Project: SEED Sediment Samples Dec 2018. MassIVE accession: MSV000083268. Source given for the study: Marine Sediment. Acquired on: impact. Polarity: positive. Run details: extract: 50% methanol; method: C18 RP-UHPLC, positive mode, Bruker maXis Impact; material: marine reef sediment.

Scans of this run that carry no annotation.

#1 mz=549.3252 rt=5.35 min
- 177.1121 | 5
- 213.1462 | 12
- 547.3438 | 72
- 549.3232 | 100

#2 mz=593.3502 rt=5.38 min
- 89.0580 | 6
- 135.0898 | 4
- 213.1471 | 5
- 277.1111 | 5
- 493.2576 | 4
- 527.1088 | 4
- 591.3720 | 65
- 593.3517 | 100

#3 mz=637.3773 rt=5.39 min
- 89.0594 | 4
- 269.1741 | 3
- 550.6134 | 2
- 602.0245 | 2
- 635.3961 | 52
- 637.3762 | 100

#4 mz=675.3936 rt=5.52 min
- 101.0628 | 3
- 133.0837 | 4
- 225.1863 | 9
- 239.1631 | 12
- 240.1695 | 3
- 241.1768 | 6
- 672.3795 | 5
- 672.8860 | 3
- 673.3854 | 8
- 675.3933 | 100

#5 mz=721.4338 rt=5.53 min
- 241.1756 | 2
- 719.4196 | 100
- 721.4352 | 40

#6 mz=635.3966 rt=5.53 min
- 89.0608 | 3
- 205.1001 | 13
- 239.1643 | 8
- 240.1661 | 2
- 633.3815 | 100
- 633.8430 | 4
- 635.3886 | 14

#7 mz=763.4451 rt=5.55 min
- 177.1109 | 3
- 225.1818 | 2
- 239.1605 | 2
- 241.1779 | 6
- 760.4318 | 3
- 761.4252 | 3
- 761.4923 | 2
- 763.4456 | 100

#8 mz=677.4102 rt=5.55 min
- 133.0849 | 4
- 205.0975 | 9
- 207.0946 | 4
- 225.1868 | 3
- 239.1650 | 10
- 489.1921 | 2
- 675.3842 | 3
- 677.4076 | 100

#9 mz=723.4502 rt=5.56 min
- 89.0626 | 3
- 177.1106 | 6
- 205.0978 | 25
- 206.1069 | 3
- 207.0956 | 7
- 239.1643 | 20
- 259.2101 | 3
- 321.2381 | 9
- 322.2566 | 4
- 720.4172 | 10
- 721.4330 | 100
- 721.8893 | 7
- 723.4445 | 37

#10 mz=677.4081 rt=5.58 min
- 133.0845 | 2
- 199.1292 | 2
- 205.0975 | 6
- 244.1574 | 4
- 677.4093 | 100

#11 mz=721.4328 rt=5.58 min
- 89.0604 | 8
- 177.1113 | 6
- 205.0993 | 9
- 207.0954 | 3
- 321.2487 | 7
- 437.2596 | 3
- 652.3747 | 4
- 719.4022 | 3
- 721.4330 | 100

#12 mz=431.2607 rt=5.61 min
- 205.0970 | 8
- 287.1472 | 5
- 429.2144 | 14
- 431.2619 | 100

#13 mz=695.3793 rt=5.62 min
- 177.1121 | 4
- 199.1321 | 3
- 241.1763 | 5
- 321.2411 | 5
- 693.3996 | 6
- 695.3788 | 100

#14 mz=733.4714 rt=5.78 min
- 89.0580 | 1
- 96.0893 | 1
- 133.0854 | 3
- 147.1138 | 1
- 177.1096 | 1
- 279.2295 | 2
- 303.1742 | 1
- 319.2242 | 2
- 323.2582 | 14
- 324.2609 | 2
- 325.2621 | 2
- 561.2890 | 1
- 729.9255 | 1
- 730.4388 | 3
- 731.4506 | 4
- 731.9388 | 1
- 733.4710 | 100

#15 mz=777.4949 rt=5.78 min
- 87.0437 | 1
- 89.0600 | 3
- 133.0849 | 3
- 168.1728 | 1
- 171.1025 | 1
- 171.1386 | 1
- 279.2324 | 1
- 305.2445 | 1
- 319.2290 | 1
- 323.2568 | 22
- 324.2586 | 4
- 325.2628 | 1
- 401.2195 | 1
- 605.8120 | 1
- 616.3770 | 1
- 717.3706 | 1
- 767.3923 | 1
- 773.4649 | 2
- 774.4661 | 6
- 774.9481 | 1
- 775.4675 | 5
- 777.4958 | 100

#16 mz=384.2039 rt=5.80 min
- 95.0834 | 7
- 105.0341 | 2
- 121.0288 | 10
- 123.0415 | 2
- 133.0265 | 6
- 137.1312 | 26
- 138.1335 | 3
- 148.0389 | 22
- 149.0230 | 100
- 150.0266 | 14
- 154.1578 | 3
- 165.0641 | 3
- 166.0493 | 32
- 167.0537 | 3
- 175.0140 | 13
- 234.1113 | 5
- 255.1391 | 3
- 284.1635 | 38
- 285.1678 | 8
- 296.0543 | 3
- 301.1904 | 5
- 331.1289 | 5

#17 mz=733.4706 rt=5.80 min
- 89.0613 | 1
- 133.0845 | 1
- 134.0883 | 1
- 177.1105 | 1
- 257.2305 | 1
- 265.0822 | 1
- 319.2205 | 1
- 322.2442 | 1
- 323.2574 | 15
- 324.2594 | 3
- 325.2624 | 1
- 377.1839 | 11
- 378.1880 | 2
- 729.4351 | 1
- 729.9131 | 1
- 730.4453 | 4
- 731.4482 | 6
- 733.4698 | 100

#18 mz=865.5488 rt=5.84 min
- 133.0829 | 2
- 177.1101 | 2
- 279.2300 | 1
- 319.2225 | 2
- 321.2401 | 1
- 323.2563 | 17
- 324.2603 | 4
- 325.2583 | 1
- 367.2856 | 1
- 823.3486 | 2
- 824.3501 | 1
- 827.3279 | 4
- 828.3323 | 2
- 829.3353 | 1
- 833.3400 | 1
- 834.3458 | 1
- 845.3438 | 2
- 861.5251 | 2
- 862.4041 | 1
- 862.5181 | 6
- 863.5300 | 11
- 865.5495 | 100

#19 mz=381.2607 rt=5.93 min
- 95.0849 | 2
- 105.0325 | 2
- 109.1008 | 2
- 121.0290 | 3
- 126.0541 | 2
- 135.1178 | 2
- 137.1312 | 6
- 148.0355 | 2
- 149.0224 | 29
- 150.0243 | 3
- 154.1552 | 4
- 167.0526 | 2
- 171.0618 | 51
- 172.0657 | 3
- 173.0781 | 8
- 284.1659 | 4
- 302.1794 | 2
- 363.2533 | 3
- 381.2606 | 100

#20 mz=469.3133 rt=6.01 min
- 89.0589 | 2
- 171.0609 | 5
- 173.0770 | 4
- 215.0875 | 13
- 216.0907 | 2
- 217.1047 | 4
- 259.1148 | 59
- 260.1179 | 10
- 261.1287 | 8
- 467.2999 | 21
- 469.3135 | 100

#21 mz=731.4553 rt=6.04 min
- 89.0610 | 1
- 113.0979 | 1
- 133.0854 | 2
- 185.1551 | 2
- 225.1413 | 1
- 255.1982 | 1
- 277.2148 | 1
- 321.2411 | 1
- 323.2551 | 3
- 329.2445 | 1
- 339.2518 | 1
- 340.2591 | 1
- 363.2133 | 1
- 728.4275 | 3
- 729.4344 | 3
- 731.4554 | 100

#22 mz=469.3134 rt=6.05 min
- 89.0604 | 6
- 145.1194 | 4
- 149.0257 | 3
- 215.0891 | 58
- 216.0930 | 13
- 217.1046 | 16
- 467.2970 | 11
- 469.3115 | 100

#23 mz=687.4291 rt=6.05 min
- 89.0589 | 10
- 123.1187 | 4
- 133.0851 | 5
- 177.1090 | 5
- 185.1528 | 14
- 186.1529 | 5
- 209.1546 | 4
- 225.1448 | 5
- 321.2422 | 8
- 323.2558 | 11
- 339.2497 | 4
- 684.3962 | 7
- 685.4048 | 8
- 685.9016 | 7
- 687.4297 | 100

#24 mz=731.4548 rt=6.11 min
- 89.0587 | 7
- 133.0865 | 3
- 199.1290 | 3
- 323.2566 | 18
- 324.2627 | 5
- 387.1639 | 4
- 391.1931 | 3
- 419.2231 | 3
- 437.1914 | 3
- 723.3976 | 3
- 728.4274 | 11
- 729.4326 | 13
- 729.9333 | 5
- 731.4561 | 100

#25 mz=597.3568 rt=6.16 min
- 133.0865 | 5
- 177.1128 | 5
- 225.1494 | 9
- 321.2368 | 6
- 323.2573 | 6
- 525.2742 | 3
- 540.3027 | 18
- 540.8007 | 11
- 541.3102 | 3
- 541.8115 | 3
- 594.3340 | 4
- 594.8446 | 3
- 595.3438 | 13
- 597.3531 | 100

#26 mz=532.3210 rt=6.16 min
- 81.0686 | 9
- 87.0430 | 10
- 89.0585 | 16
- 133.0839 | 19
- 137.0947 | 13
- 160.1153 | 10
- 161.1253 | 18
- 225.1500 | 31
- 226.1495 | 13
- 277.2150 | 11
- 321.2430 | 14
- 474.2625 | 100
- 474.7645 | 20
- 475.2607 | 16
- 529.7932 | 17
- 530.3098 | 29
- 530.8060 | 10
- 532.3134 | 33

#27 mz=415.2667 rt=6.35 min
- 89.0608 | 11
- 119.0830 | 11
- 139.0516 | 12
- 161.0644 | 8
- 174.0742 | 16
- 199.1691 | 53
- 200.1720 | 13
- 218.0986 | 8
- 233.0649 | 8
- 277.0922 | 17
- 335.2151 | 9
- 357.1453 | 12
- 399.1749 | 9
- 415.2647 | 100

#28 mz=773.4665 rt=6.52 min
- 89.0601 | 9
- 133.0863 | 10
- 177.1149 | 5
- 289.2553 | 4
- 307.2625 | 28
- 308.2663 | 8
- 309.2784 | 5
- 393.2142 | 6
- 437.2385 | 4
- 581.3138 | 4
- 613.3426 | 4
- 669.3586 | 3
- 713.4056 | 4
- 716.4552 | 5
- 737.4468 | 10
- 737.9507 | 6
- 770.4537 | 5
- 770.7790 | 3
- 770.9415 | 4
- 771.3753 | 38
- 771.4309 | 12
- 773.4637 | 100

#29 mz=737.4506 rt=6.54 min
- 87.0445 | 1
- 89.0590 | 5
- 95.0864 | 1
- 123.1167 | 1
- 133.0847 | 9
- 177.1115 | 4
- 221.1361 | 1
- 263.2344 | 2
- 307.2614 | 24
- 308.2654 | 6
- 309.2679 | 1
- 481.2594 | 1
- 525.2917 | 1
- 569.3143 | 1
- 613.3402 | 1
- 734.0992 | 3
- 734.4370 | 10
- 734.7686 | 3
- 734.9361 | 4
- 735.1011 | 1
- 735.4365 | 2
- 737.4451 | 100

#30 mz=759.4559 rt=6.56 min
- 87.0426 | 1
- 89.0587 | 5
- 95.0842 | 2
- 109.0997 | 1
- 131.0681 | 1
- 133.0840 | 10
- 134.0887 | 1
- 175.0942 | 1
- 177.1098 | 4
- 221.1355 | 1
- 263.2319 | 1
- 307.2587 | 25
- 308.2622 | 6
- 309.2704 | 1
- 481.2550 | 1
- 525.2793 | 1
- 613.3354 | 1
- 756.4431 | 4
- 756.9457 | 4
- 757.4461 | 2
- 757.9450 | 1
- 759.4515 | 100

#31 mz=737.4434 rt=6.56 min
- 89.0588 | 4
- 95.0844 | 1
- 109.0995 | 1
- 133.0841 | 10
- 145.0836 | 1
- 177.1099 | 3
- 221.1348 | 1
- 245.2223 | 1
- 263.2351 | 1
- 307.2591 | 28
- 308.2624 | 6
- 309.2667 | 1
- 481.2551 | 1
- 525.2837 | 1
- 569.3045 | 1
- 734.0931 | 3
- 734.4286 | 9
- 734.7588 | 2
- 734.9319 | 6
- 735.0931 | 1
- 735.4318 | 3
- 737.4380 | 100

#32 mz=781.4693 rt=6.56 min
- 87.0429 | 1
- 89.0586 | 5
- 95.0841 | 1
- 131.0677 | 1
- 133.0836 | 10
- 145.0832 | 1
- 177.1095 | 5
- 221.1347 | 1
- 245.2217 | 1
- 263.2329 | 1
- 307.2590 | 28
- 308.2621 | 6
- 309.2674 | 1
- 351.2854 | 1
- 525.2875 | 1
- 569.3055 | 1
- 715.4255 | 1
- 778.4550 | 5
- 778.9576 | 5
- 779.4599 | 2
- 779.9623 | 1
- 781.4641 | 100

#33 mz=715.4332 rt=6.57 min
- 87.0425 | 1
- 89.0585 | 5
- 95.0846 | 2
- 101.0588 | 1
- 131.0688 | 1
- 133.0836 | 10
- 175.0948 | 1
- 177.1096 | 5
- 245.2214 | 2
- 263.2360 | 2
- 307.2591 | 31
- 308.2627 | 6
- 309.2665 | 1
- 481.2610 | 1
- 525.2791 | 1
- 569.3052 | 1
- 690.4036 | 1
- 712.4194 | 5
- 712.9196 | 5
- 713.4178 | 2
- 713.9185 | 1
- 715.4257 | 100

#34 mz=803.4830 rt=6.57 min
- 87.0426 | 1
- 89.0583 | 4
- 95.0843 | 1
- 109.0996 | 1
- 133.0836 | 10
- 175.0936 | 1
- 177.1091 | 5
- 221.1361 | 1
- 245.2229 | 1
- 263.2331 | 1
- 307.2595 | 33
- 308.2626 | 7
- 309.2673 | 1
- 351.2842 | 1
- 525.2833 | 1
- 737.4372 | 2
- 737.9437 | 1
- 800.4697 | 5
- 800.9700 | 5
- 801.4725 | 3
- 801.9771 | 1
- 803.4775 | 100

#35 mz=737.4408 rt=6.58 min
- 81.0689 | 1
- 89.0583 | 6
- 95.0841 | 2
- 109.0986 | 2
- 133.0829 | 10
- 145.0836 | 1
- 177.1078 | 4
- 221.1330 | 1
- 245.2220 | 2
- 263.2303 | 1
- 307.2571 | 35
- 308.2608 | 8
- 309.2661 | 1
- 427.1902 | 3
- 734.0878 | 2
- 734.4260 | 9
- 734.7549 | 2
- 734.9265 | 5
- 735.0907 | 1
- 735.4291 | 3
- 735.9310 | 1
- 737.4336 | 100

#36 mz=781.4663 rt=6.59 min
- 87.0422 | 1
- 89.0582 | 5
- 95.0836 | 1
- 109.0988 | 1
- 131.0668 | 1
- 133.0827 | 9
- 145.0839 | 1
- 175.0941 | 1
- 177.1088 | 4
- 245.2214 | 1
- 307.2575 | 30
- 308.2601 | 7
- 309.2647 | 1
- 525.2792 | 1
- 715.4273 | 1
- 715.9240 | 1
- 778.1121 | 1
- 778.4497 | 7
- 778.9550 | 6
- 779.4553 | 3
- 779.9504 | 1
- 781.4600 | 100

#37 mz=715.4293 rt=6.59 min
- 87.0424 | 1
- 89.0581 | 6
- 95.0831 | 2
- 109.0995 | 1
- 123.1140 | 1
- 133.0831 | 10
- 134.0873 | 1
- 137.1295 | 1
- 145.0835 | 1
- 177.1084 | 5
- 221.1339 | 1
- 245.2205 | 1
- 263.2300 | 1
- 307.2572 | 38
- 308.2607 | 9
- 309.2677 | 2
- 437.2303 | 1
- 712.4123 | 7
- 712.9164 | 5
- 713.4150 | 3
- 713.9210 | 2
- 715.4213 | 100

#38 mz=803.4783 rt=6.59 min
- 87.0423 | 1
- 89.0582 | 4
- 101.0584 | 1
- 123.1137 | 1
- 131.0669 | 1
- 133.0827 | 9
- 175.0921 | 1
- 177.1082 | 4
- 245.2248 | 1
- 263.2325 | 1
- 289.2466 | 1
- 307.2575 | 27
- 308.2607 | 7
- 309.2662 | 1
- 737.4355 | 2
- 737.9401 | 1
- 738.4382 | 1
- 800.4651 | 6
- 800.9669 | 5
- 801.4622 | 3
- 801.9695 | 1
- 803.4722 | 100

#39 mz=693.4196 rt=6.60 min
- 89.0581 | 19
- 95.0833 | 5
- 99.0416 | 3
- 109.0981 | 3
- 123.1143 | 3
- 133.0831 | 33
- 161.1268 | 3
- 177.1080 | 14
- 245.2204 | 6
- 307.2570 | 100
- 308.2605 | 25
- 309.2676 | 4
- 675.3909 | 6
- 676.0533 | 3
- 690.0614 | 35
- 690.3983 | 80
- 690.7316 | 35
- 690.9025 | 15
- 691.0679 | 21
- 691.4009 | 13
- 691.7422 | 3
- 691.9023 | 4

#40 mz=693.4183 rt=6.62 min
- 89.0582 | 8
- 95.0832 | 3
- 101.0587 | 2
- 109.0998 | 2
- 133.0836 | 11
- 177.1095 | 4
- 245.2241 | 2
- 307.2591 | 33
- 308.2607 | 7
- 309.2694 | 2
- 318.2346 | 3
- 646.0381 | 2
- 646.3785 | 2
- 675.3890 | 2
- 675.7407 | 1
- 690.0670 | 19
- 690.3996 | 41
- 690.7339 | 15
- 690.9078 | 5
- 691.0680 | 10
- 691.4012 | 6
- 693.4111 | 100

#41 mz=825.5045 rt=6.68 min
- 89.0595 | 3
- 133.0840 | 8
- 177.1130 | 3
- 307.2361 | 3
- 307.2622 | 5
- 366.2242 | 5
- 368.2388 | 5
- 473.2343 | 3
- 701.3992 | 3
- 754.9622 | 4
- 821.5206 | 3
- 822.0013 | 6
- 822.5019 | 6
- 823.4846 | 15
- 823.9818 | 3
- 825.5121 | 100

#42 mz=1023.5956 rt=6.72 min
- 137.1343 | 2
- 154.1588 | 2
- 258.1827 | 3
- 302.1744 | 5
- 405.2200 | 2
- 449.2323 | 3
- 466.2393 | 3
- 467.2331 | 3
- 558.3702 | 6
- 559.3712 | 4
- 602.3580 | 9
- 603.3605 | 5
- 704.4233 | 6
- 722.4351 | 3
- 748.4173 | 6
- 749.4108 | 4
- 766.4314 | 6
- 767.4256 | 3
- 858.5582 | 6
- 902.5516 | 4
- 903.5602 | 4
- 1023.5983 | 100

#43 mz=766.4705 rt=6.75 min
- 89.0588 | 2
- 123.1172 | 1
- 133.0842 | 5
- 166.0890 | 1
- 177.1120 | 4
- 188.1036 | 2
- 227.2012 | 2
- 265.1629 | 2
- 305.2476 | 2
- 307.2636 | 16
- 308.2661 | 4
- 323.2594 | 2
- 349.1826 | 1
- 639.3644 | 1
- 700.4323 | 7
- 700.9360 | 6
- 701.4265 | 5
- 763.4598 | 4
- 763.9592 | 4
- 764.4181 | 1
- 764.4656 | 2
- 766.4678 | 100

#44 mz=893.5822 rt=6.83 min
- 307.2631 | 1
- 308.2667 | 1
- 893.5819 | 100

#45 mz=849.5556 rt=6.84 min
- 307.2630 | 1
- 308.2697 | 1
- 846.5276 | 1
- 847.5426 | 1
- 849.5554 | 100

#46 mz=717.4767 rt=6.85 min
- 307.2631 | 1
- 717.4762 | 100

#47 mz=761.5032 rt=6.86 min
- 133.0855 | 1
- 227.2005 | 1
- 307.2635 | 1
- 308.2670 | 1
- 758.4621 | 1
- 761.5022 | 100

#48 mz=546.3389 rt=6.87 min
- 89.0595 | 3
- 95.0865 | 2
- 109.1008 | 2
- 121.1024 | 2
- 123.1182 | 2
- 133.0869 | 4
- 177.1128 | 2
- 233.0684 | 2
- 306.2080 | 2
- 307.2624 | 19
- 308.2664 | 6
- 529.3331 | 2
- 542.3764 | 5
- 543.3773 | 76
- 543.8365 | 2
- 544.3300 | 3
- 544.3806 | 15
- 544.6494 | 2
- 546.3375 | 100

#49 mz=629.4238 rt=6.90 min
- 89.0587 | 1
- 133.0853 | 1
- 177.1106 | 1
- 227.2003 | 20
- 228.2035 | 3
- 626.3779 | 1
- 627.3909 | 1
- 629.4229 | 100

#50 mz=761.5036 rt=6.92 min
- 133.0860 | 1
- 307.2628 | 2
- 308.2637 | 1
- 309.2665 | 1
- 419.2239 | 1
- 530.2996 | 1
- 563.3365 | 1
- 585.3544 | 1
- 585.8519 | 1
- 607.3600 | 1
- 758.4490 | 1
- 759.4780 | 1
- 761.5023 | 100

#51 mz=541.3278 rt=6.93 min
- 89.0594 | 2
- 133.0854 | 2
- 177.1111 | 1
- 227.2002 | 36
- 228.2030 | 6
- 538.3177 | 2
- 538.8198 | 2
- 541.3269 | 100

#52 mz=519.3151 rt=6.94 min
- 89.0595 | 2
- 133.0853 | 2
- 196.0852 | 1
- 227.2000 | 44
- 228.2034 | 7
- 516.3045 | 2
- 516.8065 | 2
- 519.3136 | 100

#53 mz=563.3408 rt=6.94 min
- 89.0592 | 2
- 109.1006 | 1
- 133.0845 | 2
- 227.2004 | 35
- 228.2037 | 5
- 233.0687 | 1
- 307.2623 | 3
- 308.2672 | 1
- 475.2836 | 1
- 475.7880 | 1
- 483.2692 | 1
- 497.2992 | 3
- 497.7999 | 2
- 498.3010 | 1
- 505.2802 | 1
- 505.7822 | 1
- 560.3293 | 2
- 560.8292 | 1
- 561.3340 | 1
- 563.3400 | 100

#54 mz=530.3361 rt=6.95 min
- 89.0595 | 4
- 133.0854 | 5
- 177.1108 | 2
- 227.2000 | 100
- 228.2038 | 17
- 233.0692 | 3
- 333.1881 | 3
- 377.2145 | 2
- 483.2698 | 3
- 497.3017 | 7
- 497.8026 | 5
- 505.2838 | 4
- 505.7832 | 2

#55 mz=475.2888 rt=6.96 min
- 89.0595 | 6
- 133.0849 | 4
- 174.0721 | 3
- 196.0849 | 3
- 218.0986 | 2
- 227.2000 | 100
- 228.2035 | 18
- 472.2795 | 7
- 472.7809 | 5
- 475.2869 | 62

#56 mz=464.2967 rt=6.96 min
- 89.0594 | 3
- 133.0849 | 3
- 227.2000 | 100
- 228.2035 | 17
- 333.1874 | 4
- 377.2138 | 3

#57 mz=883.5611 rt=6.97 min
- 227.2001 | 3
- 228.2034 | 2
- 883.5612 | 100

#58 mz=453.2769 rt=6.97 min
- 89.0594 | 6
- 95.0858 | 2
- 133.0856 | 5
- 174.0726 | 4
- 196.0840 | 3
- 218.0988 | 3
- 227.2000 | 100
- 228.2034 | 17
- 233.0687 | 3
- 450.2652 | 6
- 450.7673 | 5
- 453.2738 | 17

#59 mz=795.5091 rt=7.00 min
- 227.2001 | 2
- 228.2040 | 1
- 795.5087 | 100

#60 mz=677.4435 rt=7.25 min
- 89.0611 | 3
- 137.1330 | 2
- 189.1098 | 2
- 307.2631 | 19
- 308.2692 | 3
- 349.2355 | 7
- 354.0743 | 2
- 674.3795 | 2
- 675.4032 | 9
- 677.4423 | 100
